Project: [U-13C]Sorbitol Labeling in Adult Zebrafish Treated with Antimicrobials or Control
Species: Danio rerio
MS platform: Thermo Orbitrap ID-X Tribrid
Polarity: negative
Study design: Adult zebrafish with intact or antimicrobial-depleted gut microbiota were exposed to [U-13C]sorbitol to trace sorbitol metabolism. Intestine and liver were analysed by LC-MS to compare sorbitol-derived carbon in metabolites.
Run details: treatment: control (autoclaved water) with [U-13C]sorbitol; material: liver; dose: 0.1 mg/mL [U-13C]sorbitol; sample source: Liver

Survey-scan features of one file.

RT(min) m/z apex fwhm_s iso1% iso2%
7.71 248.975 3.2e3 13 - -
7.71 90.028 3.0e3 16 - -
7.72 167.836 6.2e3 24 - -
7.72 169.834 6.1e3 24 - -
7.72 129.019 4.6e3 16 - -
7.73 119.947 7.9e3 5 - -
7.74 209.949 1.3e4 6 - -
7.75 170.833 4.2e3 8 - -
7.75 151.043 2.9e3 5 - -
7.76 173.056 2.6e3 8 - -
7.77 125.900 5.3e4 12 3 -
7.77 213.017 3.4e3 8 - -
7.78 136.863 4.1e3 11 - -
7.78 168.836 2.7e3 8 - -
7.78 177.040 2.6e3 22 - -
7.79 119.947 3.6e4 7 - -
7.79 174.957 3.3e4 51 - -
7.79 102.056 2.6e3 3 - -
7.80 173.424 3.1e3 7 - -
7.81 121.944 6.1e3 8 - -
7.81 116.928 3.7e3 15 - -
7.81 151.043 3.2e3 7 - -
7.82 87.003 5.7e3 8 - -
7.82 101.061 3.5e3 9 - -
7.83 118.993 1.2e4 38 - -
7.83 130.051 6.3e3 8 - -
7.83 115.040 5.4e3 44 - -
7.83 98.972 4.8e3 6 - -
7.83 111.020 3.0e3 12 - -
7.84 68.996 3.4e4 31 - -
7.84 120.039 1.7e4 6 - -
7.84 82.041 4.5e3 41 - -
7.84 174.992 2.9e3 14 - -
7.85 168.078 3.8e3 8 - -
7.85 171.102 3.7e3 14 - -
7.85 179.046 3.2e3 12 - -
7.85 144.066 2.7e3 9 - -
7.86 83.025 1.5e4 40 - -
7.87 188.020 5.9e3 15 - -
7.87 98.967 3.2e3 4 - -
7.87 156.946 3.0e3 50 - -
7.88 155.005 3.2e3 8 - -
7.89 130.066 3.8e3 8 - -
7.89 116.035 3.0e3 25 - -
7.90 297.108 3.8e3 10 - -
7.90 110.025 2.6e3 22 - -
7.90 119.947 2.6e3 2 - -
7.91 112.052 1.6e4 17 - -
7.92 166.039 4.1e3 12 - -
7.92 201.026 3.6e3 4 - -
7.95 131.059 3.3e3 8 - -
7.96 165.040 7.5e3 11 - -
7.96 121.031 4.1e3 11 - -
7.97 283.114 9.6e3 8 7 -
7.97 75.009 8.9e3 36 - -
7.97 261.131 5.2e3 7 - -
7.97 392.202 2.9e3 6 - -
7.97 242.053 2.8e3 6 - -
7.98 212.065 8.8e3 13 - -
8.01 215.039 4.1e3 13 - -
8.02 152.044 3.2e3 15 - -
8.02 76.970 2.8e3 8 - -
8.03 141.020 1.0e4 16 - -
8.04 118.051 2.8e4 2 - -
8.04 119.037 1.1e4 24 - -
8.04 147.030 8.9e3 42 - -
8.04 112.999 6.6e3 26 - -
8.05 125.900 3.6e4 2 - -
8.05 99.008 4.5e3 4 - -
8.05 156.998 3.5e3 16 - -
8.05 151.044 2.7e3 5 - -
8.06 170.043 3.8e3 8 - -
8.06 119.947 3.5e3 6 - -
8.07 94.981 3.9e4 34 - -
8.07 87.003 4.4e3 17 - -
8.08 78.959 3.3e3 21 - -
8.09 119.947 5.1e3 16 - -
8.10 112.052 7.9e3 5 - -
8.10 75.009 6.5e3 5 - -
8.10 98.972 4.0e3 9 - -
8.10 173.082 2.8e3 19 - -
8.10 76.970 2.8e3 38 - -
8.12 203.051 5.1e3 5 - -
8.12 99.006 3.7e3 15 - -
8.12 180.031 3.0e3 9 - -
8.12 99.020 2.8e3 5 - -
8.12 95.025 2.7e3 26 - -
8.14 316.117 2.3e4 8 8 -
8.14 136.033 2.9e3 13 - -
8.15 254.015 9.9e3 19 10 -
8.15 203.029 4.2e3 10 - -
8.15 106.041 3.4e3 8 - -
8.16 136.863 4.7e3 8 - -
8.16 248.975 3.9e3 2 - -
8.16 242.079 3.5e3 10 - -
8.16 200.055 3.2e3 7 - -
8.17 147.946 9.1e3 23 - -
8.18 99.009 2.2e4 5 - -
8.18 203.030 3.9e3 7 - -
8.19 74.025 5.9e4 8 - -
8.20 125.900 7.3e4 17 1 -
8.20 114.936 3.0e4 20 - -
8.21 162.982 3.1e4 27 - -
8.21 116.934 8.1e3 23 - -
8.21 200.054 4.6e3 10 - -
8.21 121.031 3.2e3 17 - -
8.22 118.054 6.1e3 7 - -
8.22 156.004 2.8e3 9 - -
8.23 204.060 8.3e4 7 - -
8.24 203.061 1.5e4 15 - -
8.24 203.063 1.0e4 7 - -
8.24 75.009 4.4e3 4 - -
8.24 173.424 3.0e3 7 - -
8.25 203.065 2.6e3 13 - -
8.26 288.034 1.8e4 12 - -
8.26 203.051 6.2e3 11 - -
8.26 149.944 4.9e3 25 - -
8.26 129.019 4.7e3 18 - -
8.26 136.863 3.6e3 7 - -
8.26 267.055 3.1e3 10 - -
8.26 97.029 2.9e3 9 - -
8.27 156.998 3.9e3 13 - -
8.27 261.014 2.9e3 11 - -
8.28 145.050 3.8e3 21 - -
8.29 167.021 8.6e4 7 3 -
8.29 174.957 3.3e4 7 - -
8.29 285.059 4.6e3 11 - -
8.29 230.016 3.7e3 8 - -
8.29 96.976 3.4e3 21 - -
8.29 82.041 3.0e3 8 - -
8.30 99.009 4.6e4 10 3 -
8.30 248.041 4.4e4 9 5 -
8.30 108.013 4.4e4 6 - -
8.30 266.052 3.7e4 14 5 -
8.30 171.030 1.3e4 13 - -
8.30 141.020 7.7e3 24 - -
8.30 185.009 7.4e3 8 - -
8.30 280.031 3.9e3 10 - -
8.30 298.041 3.1e3 10 - -
8.30 155.035 2.9e3 8 - -
8.30 101.061 2.8e3 9 - -
8.31 232.046 4.3e3 10 - -
8.31 143.021 3.5e3 25 - -
8.31 185.010 2.8e3 4 - -
8.31 181.966 2.7e3 4 - -
8.32 208.985 6.8e3 4 - -
8.32 136.863 4.0e3 6 - -
8.32 350.053 3.5e3 3 - -
8.32 230.018 3.0e3 7 - -
8.32 233.154 2.8e3 49 - -
8.33 121.031 3.4e3 9 - -
8.33 415.105 3.4e3 5 - -
8.33 173.423 3.0e3 10 - -
8.33 249.044 2.7e3 10 - -
8.33 109.041 2.7e3 4 - -
8.33 383.115 2.6e3 5 - -
8.34 103.956 2.7e3 13 - -
8.35 174.958 9.1e3 5 - -
8.35 112.052 6.6e3 6 - -
8.35 147.031 3.8e3 8 - -
8.36 328.071 4.1e3 5 - -
8.36 132.066 2.7e3 6 - -
8.37 73.030 5.7e3 2 - -
8.37 283.266 2.8e3 4 - -
8.38 125.007 2.6e4 2 - -
8.38 88.041 3.2e3 5 - -
8.38 141.014 3.2e3 4 - -
8.39 99.010 4.7e3 5 - -
8.39 157.125 3.5e3 6 - -
8.39 106.981 3.0e3 3 - -
8.41 206.012 7.2e3 16 - -
8.41 126.006 5.8e3 7 - -
8.41 124.066 4.4e3 5 - -
8.41 123.993 4.2e3 7 - -
8.41 249.014 3.0e3 8 - -
8.43 150.023 3.4e3 12 - -
8.43 249.029 2.7e3 9 - -
8.44 150.024 2.7e3 10 - -
8.44 624.068 2.7e3 9 - -
8.45 125.007 4.3e4 5 - -
8.45 250.025 1.1e4 7 23 -
8.45 81.953 4.7e3 9 - -
8.45 250.021 4.2e3 6 - -
8.45 106.981 3.2e3 5 - -
8.46 79.959 3.6e3 13 - -
8.47 499.053 1.4e4 8 9 17
8.47 206.010 1.1e4 21 - -
8.48 106.981 3.9e3 4 - -
8.51 125.005 1.3e4 13 12 34
8.52 124.004 4.2e4 5 - -
8.52 73.030 5.7e3 2 - -
8.52 81.954 2.9e3 5 - -
8.55 162.984 7.5e3 11 - -
8.56 88.041 5.2e3 5 - -
8.56 112.052 3.7e3 6 - -
8.56 101.025 3.3e3 2 - -
8.57 118.994 4.2e3 4 - -
8.57 116.935 2.6e3 6 - -
8.58 293.178 3.9e3 5 - -
8.59 187.003 3.1e3 9 - -
8.59 128.010 2.9e3 4 - -
8.59 201.027 2.6e3 4 - -
8.60 125.007 1.2e4 4 - -
8.60 248.975 2.7e3 11 - -
8.61 120.038 1.2e4 5 - -
8.61 99.008 2.8e3 15 - -
8.62 173.424 2.9e3 8 - -
8.62 195.052 2.7e3 5 - -
8.63 162.982 2.8e4 9 - -
8.63 271.004 1.8e4 11 5 9
8.64 119.976 4.5e3 10 - -
8.64 121.031 3.5e3 19 - -
8.64 226.998 2.7e3 2 - -
8.64 124.991 2.7e3 7 - -
8.65 106.042 3.0e3 20 - -
8.66 88.040 1.6e4 12 - -
8.66 141.013 3.9e3 4 - -
8.67 418.001 2.7e3 8 - -
8.69 142.020 2.1e4 8 - -
8.69 76.970 3.1e3 13 - -
8.71 68.996 3.6e4 13 - -
8.71 116.072 1.1e4 12 - -
8.71 208.985 7.8e3 10 - -
8.71 134.895 6.4e3 15 - -
8.71 99.006 4.0e3 14 - -
8.71 98.972 3.6e3 2 - -
8.71 109.041 2.8e3 4 - -
8.71 101.061 2.7e3 12 - -
8.72 141.019 9.7e3 5 - -
8.72 141.014 3.1e3 5 - -
8.73 156.991 2.5e4 19 - -
8.73 195.051 1.3e4 12 6 -
8.73 98.972 5.5e3 10 - -
8.73 96.976 3.8e3 16 - -
8.73 136.863 3.3e3 14 - -
8.74 365.136 3.2e3 10 - -
8.75 156.997 3.5e3 15 - -
8.76 127.051 3.3e4 2 - -
8.76 79.958 4.3e3 4 - -
8.77 114.936 3.0e4 7 - -
8.77 151.043 3.7e3 21 - -
8.77 121.031 3.2e3 15 - -
8.77 292.058 2.7e3 7 - -
8.78 99.020 3.8e3 6 - -
8.78 114.019 2.6e3 11 - -
8.79 155.005 2.7e3 12 - -
8.80 145.065 3.0e4 5 3 17
8.80 141.020 1.3e4 15 - -
8.80 165.040 7.6e3 10 - -
8.80 109.041 5.0e3 36 - -
8.80 270.103 2.9e3 5 - -
8.81 128.035 2.8e4 12 - -
8.82 127.051 8.7e4 6 2 -
8.82 179.057 4.5e3 5 - -
8.82 203.020 3.2e3 10 - -
8.83 227.065 9.7e3 11 - -
8.83 347.103 4.9e3 10 21 -
8.83 291.131 3.6e3 5 - -
8.83 208.057 3.6e3 10 - -
8.83 113.024 2.7e3 4 - -
8.84 377.086 1.4e4 15 - -
8.84 313.113 6.9e3 7 - -
8.84 146.059 5.9e3 8 - -
8.84 230.039 5.9e3 12 10 -
8.84 466.124 3.3e3 8 - -
8.84 156.998 3.2e3 8 - -
8.85 487.178 1.8e4 6 18 4
8.85 405.108 4.3e3 13 29 -
8.85 256.236 3.7e3 73 - -
8.86 161.046 6.3e4 13 - -
8.86 132.868 1.5e4 65 - -
8.86 379.083 4.0e3 15 - -
8.86 115.040 3.8e3 10 - -
8.87 154.062 8.7e4 16 - -
8.87 74.025 7.5e4 8 - -
8.87 145.067 4.7e3 8 - -
8.87 243.011 3.6e3 4 - -
8.88 404.105 4.4e4 12 - -
8.89 141.013 3.3e3 3 - -
8.91 104.035 7.0e3 8 - -
8.91 308.098 3.2e3 10 - -
8.91 82.041 2.6e3 15 - -
8.92 125.900 7.1e4 22 - -
8.92 131.035 1.7e4 12 - -
8.92 116.072 1.5e4 71 - -
8.92 155.065 3.3e3 24 - -
8.93 146.046 1.7e4 9 - -
8.93 145.052 3.0e3 5 - -
8.94 154.062 8.3e4 21 2 -
8.94 106.041 6.0e3 12 - -
8.94 156.998 4.4e3 13 - -
8.95 112.052 1.2e4 83 - -
8.96 73.030 3.5e4 30 2 -
8.99 88.004 3.2e3 5 - -
8.99 99.007 2.6e3 8 - -
9.00 320.092 4.0e4 7 10 3
9.00 162.982 3.7e4 30 - -
9.00 201.025 8.1e3 64 - -
9.00 109.041 3.8e3 5 - -
9.00 119.947 2.9e3 14 - -
9.01 239.077 3.9e3 8 - -
9.01 342.074 2.6e3 8 - -
9.02 156.991 2.6e4 22 - -
9.02 142.020 2.3e4 34 - -
9.02 141.020 1.1e4 33 - -
9.03 131.046 3.1e4 2 - -
9.03 173.423 3.0e3 24 - -
9.04 122.024 3.1e3 21 - -
9.05 99.020 4.7e3 16 - -
9.05 114.020 3.0e3 3 - -
9.05 99.008 2.8e3 10 - -
9.06 127.897 1.5e4 8 - -
9.06 243.011 4.9e3 5 - -
9.07 94.981 4.0e4 4 - -
9.07 74.025 2.6e3 4 - -
9.08 136.863 3.1e3 9 - -
9.09 114.936 6.5e4 21 1 -
9.09 156.998 3.4e3 5 - -
9.09 175.020 3.1e3 4 - -
9.09 96.977 2.9e3 6 - -
9.10 114.019 5.0e3 8 - -
9.10 179.046 3.3e3 57 - -
9.10 106.041 3.2e3 2 - -
9.11 106.041 5.9e3 13 - -
9.11 134.865 5.0e3 61 - -
9.12 127.897 1.6e4 11 - -
9.12 87.009 1.5e4 13 - -
9.13 238.020 2.3e4 8 8 -
9.13 147.946 1.6e4 38 - -
9.13 113.036 7.0e3 5 - -
9.13 174.077 2.8e3 12 - -
9.14 99.020 2.8e3 10 - -
9.15 119.037 1.4e4 8 - -
9.15 115.004 1.3e4 8 - -
9.15 141.020 1.3e4 13 - -
9.15 87.003 3.5e3 34 - -
9.16 95.025 3.3e3 28 - -
9.17 116.934 2.2e4 19 - -
9.17 88.004 5.4e3 89 - -
9.17 110.986 3.9e3 5 - -
9.17 89.026 2.8e3 7 - -
9.18 260.002 2.6e3 9 - -
9.18 155.005 2.6e3 15 - -
9.19 236.004 4.2e3 22 - -
9.19 109.041 4.1e3 10 - -
9.19 116.035 2.9e3 7 - -
9.20 149.944 6.7e3 30 - -
9.22 214.832 3.3e3 16 - -
9.23 254.015 2.6e4 28 6 -
9.23 136.863 3.8e3 6 - -
9.23 87.004 3.1e3 4 - -
9.24 74.025 9.0e3 7 - -
9.25 162.049 3.6e3 11 - -
9.26 135.045 3.0e3 46 - -
9.26 119.032 2.9e3 6 - -
9.27 143.035 8.6e3 60 - -
9.27 134.866 6.6e3 20 - -
9.27 115.040 3.2e3 5 - -
9.27 141.013 2.9e3 3 - -
9.27 113.024 2.9e3 31 - -
9.27 111.021 2.9e3 9 - -
9.29 162.982 3.9e4 5 - -
9.29 179.056 2.3e4 8 7 -
9.29 221.066 8.7e3 11 - -
9.29 226.996 5.6e3 28 - -
9.30 404.105 6.9e4 8 9 -
9.30 120.038 2.8e4 6 - -
9.30 377.086 1.5e4 11 - -
9.30 119.032 5.6e3 4 - -
9.30 379.083 4.8e3 12 - -
9.30 263.077 2.8e3 10 - -
9.31 104.035 6.3e4 4 - -
9.31 217.003 5.2e4 79 - -
9.31 283.264 9.2e3 86 - -
9.31 423.112 6.0e3 12 - -
9.31 483.133 4.3e3 8 21 -
9.31 281.087 3.6e3 12 - -
9.31 99.020 3.4e3 7 - -
9.32 78.959 1.5e4 17 - -
9.32 243.009 7.5e3 69 - -
9.32 136.863 2.9e3 5 - -
9.32 106.041 2.6e3 6 - -
9.33 110.985 1.2e4 12 - -
9.33 80.974 2.7e3 17 - -
9.34 130.087 2.5e4 89 - -
9.34 101.024 2.2e4 12 - -
9.34 92.025 2.7e3 9 - -
9.35 270.101 7.2e3 68 - -
9.36 157.123 1.7e4 87 - -
9.37 68.996 3.8e4 4 - -
9.38 94.981 4.8e4 19 - -
9.38 156.991 3.1e4 45 4 2
9.38 120.038 2.7e4 5 - -
9.38 142.020 2.4e4 14 - -
9.38 121.029 5.9e3 39 - -
9.39 248.973 7.3e3 89 - -
9.39 121.031 4.6e3 12 - -
9.39 98.025 3.2e3 26 - -
9.39 126.031 2.8e3 43 - -
9.40 130.060 2.8e3 7 - -
